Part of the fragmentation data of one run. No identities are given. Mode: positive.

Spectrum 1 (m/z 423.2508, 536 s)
116.972:36 145.018:22 158.995:27 173.011:50 174.990:84 177.008:54 189.006:98 191.004:25 203.021:27 341.205:31 359.209:100 361.212:27 377.220:66 395.231:22

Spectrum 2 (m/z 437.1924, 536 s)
83.061:1 85.077:2 87.093:1 89.061:2 110.072:1 111.093:1 149.025:1 153.115:1 239.152:1 303.123:2 329.247:1 383.265:2 412.454:1 437.193:100

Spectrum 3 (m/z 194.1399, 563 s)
85.077:35 97.076:31 109.076:33 110.072:56 111.092:71 112.087:75 136.087:72 138.103:29 149.082:32 151.100:43 152.120:28 153.113:66 177.113:45 194.143:100

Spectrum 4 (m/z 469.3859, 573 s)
85.077:6 87.093:2 96.057:1 96.879:1 151.100:1 327.879:1 469.386:100

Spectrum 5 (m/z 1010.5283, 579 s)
87.045:4 89.060:11 91.058:6 95.017:6 103.076:100 104.080:5 133.087:6 147.049:8 147.102:20 225.046:5 299.066:4

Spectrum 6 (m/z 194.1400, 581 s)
85.077:42 97.076:33 109.076:40 110.072:57 111.092:77 112.087:85 136.087:100 138.102:37 149.082:44 151.099:43 152.120:36 153.113:61 177.113:58 194.143:89

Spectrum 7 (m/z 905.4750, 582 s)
87.045:2 89.060:13 91.059:7 95.017:9 103.076:100 104.079:7 133.086:7 147.049:5 147.102:20 167.057:2 195.052:2 225.046:6 285.012:4 299.066:6

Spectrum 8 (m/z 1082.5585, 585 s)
87.045:3 89.060:11 91.059:4 95.017:4 103.076:100 104.080:5 133.087:6 147.049:5 147.101:20 167.056:3 225.046:5 299.066:4 447.357:4

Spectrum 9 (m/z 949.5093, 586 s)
87.045:2 89.060:10 95.016:7 103.076:100 104.080:6 133.087:5 147.049:7 147.101:18 225.046:6 299.066:5

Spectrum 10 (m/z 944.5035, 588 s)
87.045:4 89.060:11 91.059:5 95.016:8 103.076:100 104.079:7 133.087:4 147.047:7 147.102:21 195.052:3 225.046:5 299.066:2

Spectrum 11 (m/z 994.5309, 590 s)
87.045:3 89.060:10 91.058:6 95.016:6 103.076:100 104.080:5 133.086:6 147.047:8 147.101:21 167.057:3 195.053:4 225.046:5 299.067:4 447.353:3

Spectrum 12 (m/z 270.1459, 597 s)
110.072:37 122.071:34 134.072:31 137.082:31 149.082:49 151.098:29 163.098:33 175.098:34 187.098:33 188.093:43 190.109:39 228.126:37 229.119:59 270.147:100

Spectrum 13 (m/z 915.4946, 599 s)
87.045:2 89.061:11 91.058:5 95.017:6 103.076:100 104.080:2 133.087:7 147.049:8 147.101:18 167.057:3 225.047:6 299.065:6

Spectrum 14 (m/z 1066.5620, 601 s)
87.045:3 89.061:11 91.059:4 95.017:6 103.076:100 104.080:4 133.088:4 147.049:6 147.102:18 225.047:6

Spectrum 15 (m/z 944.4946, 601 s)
87.045:4 89.061:14 91.059:7 95.017:9 103.076:100 104.080:6 115.077:2 133.088:7 147.049:8 147.102:17 225.046:6

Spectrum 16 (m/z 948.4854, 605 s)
89.061:10 91.059:5 95.016:8 103.076:100 104.080:6 117.092:2 133.087:5 147.049:6 147.103:20 167.057:3 225.046:5 299.066:6

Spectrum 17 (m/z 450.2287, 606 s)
85.077:7 111.044:13 112.088:3 155.070:94 156.075:8 173.081:20 217.107:20 315.196:9 334.812:3 389.187:11 390.187:3 433.152:4 433.207:100 434.209:26

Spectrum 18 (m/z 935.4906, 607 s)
87.045:2 89.061:13 91.059:5 95.017:6 103.076:100 104.080:5 117.092:2 133.088:7 147.049:7 147.101:20 225.046:6 285.014:2 299.067:5

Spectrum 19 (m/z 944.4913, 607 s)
87.045:4 89.061:11 91.058:4 95.017:9 103.076:100 104.080:5 117.092:2 133.087:5 147.049:6 147.103:19 167.057:3 225.046:7 227.023:4 447.351:2

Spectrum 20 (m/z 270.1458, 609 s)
95.062:28 110.072:44 122.072:39 136.087:31 148.087:33 149.082:35 161.082:40 163.100:35 187.100:28 188.096:49 190.109:28 228.125:37 229.124:50 270.147:100

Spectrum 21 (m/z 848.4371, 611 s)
89.060:13 91.059:11 95.017:7 103.077:100 104.080:8 117.092:3 147.048:4 147.104:16 167.057:4 225.046:6 285.013:6 299.067:10 355.077:10 359.034:3

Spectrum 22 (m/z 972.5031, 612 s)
87.045:6 89.061:14 91.059:7 95.017:8 103.076:100 104.080:6 133.088:7 147.048:3 147.103:19 191.076:2 195.052:2 225.044:3 299.065:3 363.204:2

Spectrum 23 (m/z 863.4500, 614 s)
87.045:4 89.061:12 95.017:8 103.076:100 104.080:2 117.092:2 133.087:3 147.049:7 147.102:20 167.057:2 178.997:2 189.095:3 801.711:2

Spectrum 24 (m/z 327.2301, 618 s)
90.977:20 103.077:3 109.077:1 110.073:1 112.089:2 122.072:1 136.088:1 137.083:1 147.103:1 149.083:1 158.966:3 163.099:1 175.100:2 327.229:100

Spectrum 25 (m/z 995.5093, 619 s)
87.045:2 89.060:14 91.059:3 95.017:7 103.076:100 104.080:8 133.087:3 147.049:7 147.101:19 225.046:8 285.012:2 299.065:3

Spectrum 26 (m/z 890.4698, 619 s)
87.045:3 89.061:13 91.059:3 95.017:6 103.076:100 104.080:6 133.087:5 147.049:2 147.102:21 167.057:3 195.052:3 225.046:6 299.065:3 359.035:2

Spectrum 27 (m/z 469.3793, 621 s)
81.046:2 81.071:3 85.077:5 91.923:3 109.103:3 112.089:3 158.965:2 287.175:8 451.458:3 469.383:100

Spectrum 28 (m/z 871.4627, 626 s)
87.045:3 89.061:14 91.059:4 95.017:8 103.076:100 104.080:3 133.087:3 147.049:5 147.101:21 191.075:3 225.045:3 299.066:4 447.353:3 824.639:3

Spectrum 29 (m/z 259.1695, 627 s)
97.078:38 109.078:37 110.072:80 112.088:64 136.089:61 149.084:53 151.098:58 155.070:100 173.082:47 175.100:38 177.116:63 202.112:42 217.124:37 259.170:85

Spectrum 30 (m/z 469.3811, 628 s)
81.046:6 85.077:4 90.978:3 93.016:2 103.077:3 120.859:2 149.025:4 287.178:5 469.383:100

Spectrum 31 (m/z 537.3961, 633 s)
85.077:2 90.978:4 99.967:2 194.796:2 537.394:100

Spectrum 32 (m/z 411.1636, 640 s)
80.929:1 85.077:2 90.978:2 107.968:7 112.088:2 151.101:2 153.114:1 165.116:1 169.846:1 301.144:2 319.028:2 343.228:10 411.162:100

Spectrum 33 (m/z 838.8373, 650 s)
90.977:31 158.964:43 226.951:100 227.955:4 294.939:7 362.926:26 363.936:2 430.913:20 498.910:3

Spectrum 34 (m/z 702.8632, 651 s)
90.977:42 158.964:49 226.951:100 227.955:4 294.939:7 362.926:17 430.914:6

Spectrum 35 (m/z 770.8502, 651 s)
90.977:40 158.964:50 226.951:100 227.958:4 294.939:11 362.926:27 430.914:12

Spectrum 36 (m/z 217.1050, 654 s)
80.948:13 82.946:5 83.050:6 90.978:5 111.044:17 129.055:8 135.926:28 151.941:7 153.937:100 155.070:38 171.947:17 173.081:28 176.953:9 217.105:60

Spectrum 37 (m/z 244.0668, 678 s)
84.961:18 113.965:15 114.092:82 155.070:34 158.120:18 178.895:13 179.002:15 180.045:18 189.051:14 206.888:47 220.886:17 224.898:100 225.900:15 244.067:19

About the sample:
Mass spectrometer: Q Exactive
Preparation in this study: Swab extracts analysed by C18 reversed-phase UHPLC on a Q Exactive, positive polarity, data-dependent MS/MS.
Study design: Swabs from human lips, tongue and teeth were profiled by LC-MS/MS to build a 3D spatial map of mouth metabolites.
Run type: standard
Method: C18 RP-UHPLC, Q Exactive, positive mode
Data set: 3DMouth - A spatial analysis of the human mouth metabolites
